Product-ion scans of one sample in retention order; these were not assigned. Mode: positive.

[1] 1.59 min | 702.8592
175.0337 100
176.0366 12
204.0614 2
312.0897 3
327.0782 14
384.1116 2
395.0643 3
396.1121 7
441.2952 3
479.1244 19
480.1295 4
548.1536 2
631.1694 2

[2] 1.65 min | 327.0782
98.0223 4
98.0588 3
113.0526 3
116.0694 52
117.0734 3
127.0855 11
141.1019 16
169.0972 7
175.0339 100
176.0377 5
186.1240 20
187.1080 11
213.1230 22
214.1234 3

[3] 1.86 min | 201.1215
110.0695 22
115.0525 37
116.0593 12
117.0561 23
118.0641 100
120.0801 19
128.0607 14
130.0638 21
132.0794 20
142.0642 23
143.0714 27
144.0795 24
146.0594 80
159.0921 11

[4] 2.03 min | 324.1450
98.0586 15
110.0703 22
116.0694 48
129.0480 14
130.0642 15
141.1008 11
151.0868 11
166.0615 14
183.1492 10
185.0381 14
186.1236 20
195.0866 10
213.1231 100
214.1256 10

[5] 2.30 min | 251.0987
96.0781 6
103.0524 24
110.0694 22
116.0693 11
120.0795 100
121.0822 7
123.0105 6
125.0264 5
129.1014 9
130.0642 8
131.0475 6
141.0221 5
146.0597 8
166.0876 6

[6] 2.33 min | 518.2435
105.0642 10
116.0694 15
136.0748 17
155.0804 6
203.0655 7
215.1392 9
261.1231 100
262.1263 14
286.1031 27
304.1135 13
357.1764 7
375.1869 9
385.1709 15
403.1813 11

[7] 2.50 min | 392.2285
109.0745 12
110.0701 5
112.1111 5
116.0696 6
124.1107 3
136.0860 32
147.0546 12
149.0226 3
169.1331 7
197.1282 100
198.1312 12
234.1240 12
249.1712 21
277.1655 11

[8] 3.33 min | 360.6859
110.0701 47
116.0695 100
117.0727 8
129.1012 37
132.1015 6
158.1176 5
166.0612 7
227.0665 7
235.1199 6
251.1495 5
289.1583 19
303.1550 6
305.1709 5
360.6878 73

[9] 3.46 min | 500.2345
116.0695 87
185.0558 29
215.1388 19
240.0972 25
258.1084 23
268.0929 100
269.0960 14
286.1035 70
287.1057 9
339.1649 22
357.1765 7
367.1617 53
368.1614 10
385.1718 18

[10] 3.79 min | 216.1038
115.0527 14
116.0480 8
118.0634 18
120.0807 7
130.0640 10
140.0489 42
141.0528 10
144.0449 13
146.0591 8
167.0604 100
168.0652 17
170.0794 8
185.0707 28
186.0767 9

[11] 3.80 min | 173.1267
102.0325 45
104.0490 36
115.0526 22
117.0552 49
117.0681 23
118.0628 83
128.0484 78
129.0439 76
129.0592 24
130.0640 48
132.0438 100
133.0450 23
146.0594 30
157.0486 64

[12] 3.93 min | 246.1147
104.0493 17
117.0556 8
120.0804 6
130.0851 10
154.0658 13
155.0618 8
156.0790 6
169.0770 6
170.0837 35
185.1074 10
204.1055 5
225.1020 6
227.1176 100
228.1204 15

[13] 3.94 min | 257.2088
114.0902 100
115.0929 8
116.0702 6
142.0855 57
168.0806 7
181.0756 11
183.0910 6
185.1642 9
188.1752 13
209.1079 6
211.1220 6
213.1595 23
246.1164 6
255.1126 11

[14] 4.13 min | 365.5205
102.0536 3
110.0692 2
116.0692 12
126.0542 12
136.0607 35
148.0607 26
149.0646 3
196.0946 31
197.1285 3
204.1243 100
205.1261 9
213.1239 3
217.0827 4
321.1243 2

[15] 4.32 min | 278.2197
114.0902 100
115.0933 7
131.1287 3
137.1068 2
142.0857 34
143.0892 2
185.1643 5
188.1755 2
213.1626 9
230.1973 9

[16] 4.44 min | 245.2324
98.0573 25
99.0428 10
103.0530 17
110.0686 10
115.0528 15
117.0542 14
120.0800 23
130.0641 29
132.0817 11
140.1062 100
144.0803 16
146.0600 16
159.0913 13
198.0570 10

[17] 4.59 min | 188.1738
99.0906 22
103.0533 15
115.0529 12
116.0477 14
117.0565 9
120.0799 11
128.0486 15
130.0644 13
141.1013 20
143.0723 23
144.0797 100
145.0821 13
146.0587 8
171.0909 8

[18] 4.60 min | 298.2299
130.0642 14
142.0643 5
155.0602 9
173.0290 11
211.1224 19
213.0481 43
214.0546 21
221.1073 6
222.1145 12
223.1208 6
227.0629 6
240.0350 8
255.0949 100
256.0978 19

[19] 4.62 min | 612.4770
116.0695 12
169.1334 39
170.1366 15
197.1283 65
198.1314 34
213.1231 100
214.1262 60
215.1284 12
296.1965 46
297.1993 47
298.2019 11
395.2643 17
396.2681 29
608.3846 10

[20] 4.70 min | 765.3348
116.0693 23
134.0700 33
206.0926 17
213.1233 100
245.1282 19
247.1548 34
275.1502 16
390.2136 40
489.2434 15
509.1980 20
556.2711 14
622.2846 18
650.2786 30
765.3392 31

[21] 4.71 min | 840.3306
116.0691 23
197.1273 10
213.1229 100
214.1271 19
217.1362 8
230.1125 11
245.1289 11
304.1643 10
326.2437 8
360.1897 16
415.1466 7
534.2899 18
556.2711 12
624.3745 8

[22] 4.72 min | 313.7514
114.0901 100
115.0933 7
142.0853 93
143.0887 7
150.1289 6
171.1490 6
185.1646 19
188.1754 26
196.1329 9
213.1595 45
214.1627 5
220.1674 6
301.2596 11
313.7518 10

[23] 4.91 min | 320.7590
100.1106 27
114.0901 100
128.1061 22
142.0854 94
143.0888 7
156.1012 21
171.1490 8
185.1647 12
188.1755 33
199.1803 12
213.1596 27
227.1752 35
301.2595 8
320.7599 14

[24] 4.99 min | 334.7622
100.0741 5
114.0901 100
115.0935 6
131.1281 5
142.0854 88
143.0889 7
185.1647 43
186.1679 5
213.1604 51
214.1637 6
230.1975 17
326.2451 45
327.2479 9
334.7628 15

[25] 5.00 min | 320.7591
100.1106 100
101.1139 7
114.0901 53
128.1061 33
142.0855 52
156.1012 22
171.1490 6
185.1649 11
188.1757 25
210.1489 7
213.1597 21
227.1754 23
301.2600 7
320.7597 10

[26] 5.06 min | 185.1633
97.9659 22
99.0897 100
100.0945 11
115.0534 20
117.0554 17
117.0677 18
118.9413 20
141.1011 96
143.0716 27
144.0425 27
144.0799 88
145.0740 12
145.0962 13
183.0914 26

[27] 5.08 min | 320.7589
100.1105 20
114.0901 95
115.0934 6
142.0853 100
143.0888 7
150.1288 6
185.1645 25
196.1329 10
202.1910 27
213.1594 48
220.1674 7
227.1752 12
315.2751 11
320.7597 16

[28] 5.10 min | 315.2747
100.1111 13
110.0701 3
114.0901 100
116.0692 5
128.0697 4
128.1064 5
130.0638 4
142.0856 37
156.1022 2
171.1503 2
185.1648 11
196.1323 5
202.1914 4
213.1594 12

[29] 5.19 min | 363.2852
114.0902 20
142.0855 30
171.1486 20
185.1649 30
188.1755 54
196.1334 19
199.1623 38
213.1596 100
269.7014 35
270.2032 11
312.2281 64
313.2315 14
326.2437 16
363.2863 28

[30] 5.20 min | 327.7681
100.1106 100
114.0901 51
128.1060 54
142.0853 48
156.1013 47
171.1489 7
188.1756 29
199.1800 13
210.1492 7
213.1597 11
227.1756 32
241.1912 9
315.2759 8
327.7676 15

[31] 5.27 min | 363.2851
114.0901 76
142.0854 100
143.0890 6
171.1491 8
185.1646 35
188.1752 39
213.1595 69
214.1631 7
227.1751 7
287.2440 8
312.2275 6
326.2434 72
327.2473 14
363.2859 40

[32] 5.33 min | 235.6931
95.0840 16
120.0431 100
120.0796 17
129.1015 24
150.1298 10
157.0761 14
176.1436 9
187.1218 14
205.1349 8
207.0904 11
210.1022 12
212.1190 13
233.1275 68
234.1338 12

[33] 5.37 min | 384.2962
114.0903 54
142.0856 75
171.1490 19
185.1644 71
196.1326 18
199.1442 19
213.1601 97
214.1641 14
230.1972 18
312.2282 71
313.2314 12
326.2449 27
343.2812 76
384.2971 100

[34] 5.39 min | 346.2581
100.1106 100
114.0902 13
128.1061 21
142.0855 17
156.1012 23
185.1649 12
199.1802 19
213.1618 10
227.1755 23
230.1976 11
302.2224 13
340.2603 27
343.2813 34
344.2842 7

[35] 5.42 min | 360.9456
116.0694 7
142.0853 11
160.0216 10
171.1494 7
239.0270 32
241.0429 30
267.0222 19
296.0479 10
312.2274 8
314.0591 14
326.2444 7
342.0540 100
343.0575 18
360.9447 9

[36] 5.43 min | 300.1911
95.0589 26
110.0710 24
116.0691 58
129.1010 29
136.0857 62
144.0434 100
156.1016 18
160.0209 83
164.0808 33
172.0210 58
186.0374 21
208.0640 24
239.0270 24
241.0429 63

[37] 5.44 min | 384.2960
100.0741 4
114.0902 42
142.0855 45
185.1646 52
186.1679 5
213.1604 67
214.1633 8
230.1971 6
278.2207 11
312.2324 6
326.2436 100
327.2463 16
329.2655 19
384.2973 30

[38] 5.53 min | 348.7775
100.1105 100
101.1137 7
114.0901 23
128.1063 13
142.0853 24
156.1017 10
185.1646 11
199.1804 7
213.1595 11
227.1772 12
244.2129 7
302.2221 15
340.2600 18
348.7781 12

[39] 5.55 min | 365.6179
97.0997 12
129.1012 81
142.0854 20
188.1754 12
213.1595 13
257.1967 24
294.8921 31
295.2264 14
298.2736 11
326.2437 25
353.9396 23
354.2729 18
359.9477 100
360.2810 38

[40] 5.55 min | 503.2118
116.0691 14
120.0799 5
129.1014 15
130.0641 12
183.0916 13
184.0759 51
188.0700 8
213.1227 19
229.0973 100
230.1007 14
365.9528 6
366.2844 5
385.2918 8
503.2165 6

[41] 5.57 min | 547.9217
116.0699 2
129.1011 9
213.1228 2
257.1962 3
298.2732 3
365.9521 2
385.2915 5
385.7934 2
441.8346 1
513.3868 1
538.9165 2
539.4150 2
539.9135 1
547.9230 100

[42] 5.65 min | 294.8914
95.0848 8
109.0984 5
116.0695 100
129.1009 30
130.0636 18
144.1007 5
156.1021 26
239.1378 6
253.1571 9
257.1964 6
257.2492 5
284.0987 6
293.1751 19
294.8924 11

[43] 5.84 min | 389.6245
116.0696 31
129.1015 39
142.0858 22
185.1640 18
188.1432 48
245.1654 24
273.1597 57
275.1387 100
318.8986 15
326.2440 34
382.9523 15
383.2819 21
383.9536 14
387.9548 17

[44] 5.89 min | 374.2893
95.0839 2
97.0995 1
109.1000 1
129.1012 13
257.1971 4
294.8917 4
295.2263 2
324.2895 2
354.2704 1
360.2746 2
368.2863 12
368.9526 5
369.2851 1
374.2899 100

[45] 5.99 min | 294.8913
95.0837 12
101.1058 8
105.0682 5
109.0997 5
120.0799 7
123.1157 6
129.1012 100
130.1041 7
195.1490 5
240.1712 6
254.2107 4
257.1973 28
289.2174 9
294.8923 34

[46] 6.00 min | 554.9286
116.0696 2
129.1012 9
257.1970 3
266.0850 1
283.1119 2
312.2889 2
326.2440 3
374.2898 3
385.2926 5
545.9252 2
546.4203 2
547.9235 2
551.2889 3
554.9310 100

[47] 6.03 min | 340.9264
129.1016 100
144.0798 17
183.0591 33
257.1963 47
290.2216 20
294.8932 25
295.2261 17
314.1859 20
325.1217 50
325.9184 19
331.9194 54
336.2547 17
337.9300 16
340.9283 42

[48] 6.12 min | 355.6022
95.0842 5
116.0704 5
120.0805 3
129.1015 17
130.0857 3
169.1356 4
257.1939 6
286.2249 5
290.2212 3
294.8927 5
314.2258 5
316.2387 100
317.2419 4
349.9330 5

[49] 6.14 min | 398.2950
116.0689 7
129.1010 18
147.1125 5
257.1967 4
286.2259 4
326.2416 3
337.9299 4
374.9624 3
385.2965 4
392.2930 11
392.9562 6
394.2936 11
394.9636 3
398.2969 100

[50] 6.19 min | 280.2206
95.0840 14
101.1056 8
107.0844 4
109.1001 5
115.0855 4
129.1013 100
130.1038 7
205.1332 4
222.1596 6
240.1715 5
257.1973 29
258.2002 4
267.0767 44
275.2085 6

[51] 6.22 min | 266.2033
95.0839 2
109.0995 3
129.1014 18
181.0972 100
182.1001 9
247.1445 11
257.1969 5

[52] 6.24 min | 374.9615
97.1002 1
129.1013 13
257.1973 4
289.2165 1
294.8920 6
295.2259 3
326.3048 1
363.2831 4
368.9582 20
369.2912 15
369.9583 2
372.9585 3
373.2909 2
374.9617 100

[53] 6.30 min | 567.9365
116.0702 26
129.1011 35
311.1945 23
326.2447 62
374.2898 24
374.9619 20
439.3275 19
454.2549 20
554.9297 19
560.9326 28
561.4347 29
561.9371 52
562.4407 33
567.9372 100

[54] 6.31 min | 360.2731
129.1014 19
132.0453 8
149.0732 37
156.1012 48
233.1316 100
234.1344 15
257.1975 5
261.1279 5
345.1835 43
346.1860 6
356.2691 5
357.1262 23
358.1294 5
360.2744 19

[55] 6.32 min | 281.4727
95.0841 5
101.1060 3
109.0999 2
115.0854 9
129.1013 32
152.0698 100
153.0731 8
169.0969 3
240.1706 2
257.1970 11

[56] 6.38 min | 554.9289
116.0696 15
217.1324 13
245.1282 22
263.1401 24
300.1705 19
318.1808 38
413.2547 33
441.2500 27
459.2614 14
512.3239 26
530.3328 16
540.3181 94
541.3203 20
554.9313 100

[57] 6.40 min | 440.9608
129.1017 60
154.0858 100
173.1282 28
201.1233 36
245.1860 89
370.2894 34
374.2895 39
374.9597 30
378.2898 90
378.9596 58
425.9610 93
426.2968 85
426.9677 32
430.2982 81

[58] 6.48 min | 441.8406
129.1012 24
147.1124 5
173.1284 3
245.1855 3
257.1976 8
275.2078 7
322.7451 3
324.2893 6
378.2906 4
385.2923 3
403.3020 5
432.8356 16
433.3365 10
441.8414 100

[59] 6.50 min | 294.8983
95.0840 15
101.1057 8
129.1013 100
130.0854 11
147.1126 16
240.1699 7
257.1970 29
266.2021 19
274.8774 7
275.2079 24
276.2094 9
280.8808 11
281.2128 7
294.8958 9

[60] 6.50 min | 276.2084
95.0840 23
101.1062 7
105.0686 7
123.1157 8
129.1012 100
130.0855 10
130.1037 8
132.0110 13
144.0437 59
147.1142 13
257.1969 28
266.2023 21
270.2057 21
276.2110 15

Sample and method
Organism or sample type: Photorhabdus or Xenorhabdus
Instrument: impact
Preparation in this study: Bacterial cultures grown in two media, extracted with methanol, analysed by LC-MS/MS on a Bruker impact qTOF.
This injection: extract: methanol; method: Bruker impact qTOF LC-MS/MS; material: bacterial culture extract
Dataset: PhotoXeno Thai screen
MassIVE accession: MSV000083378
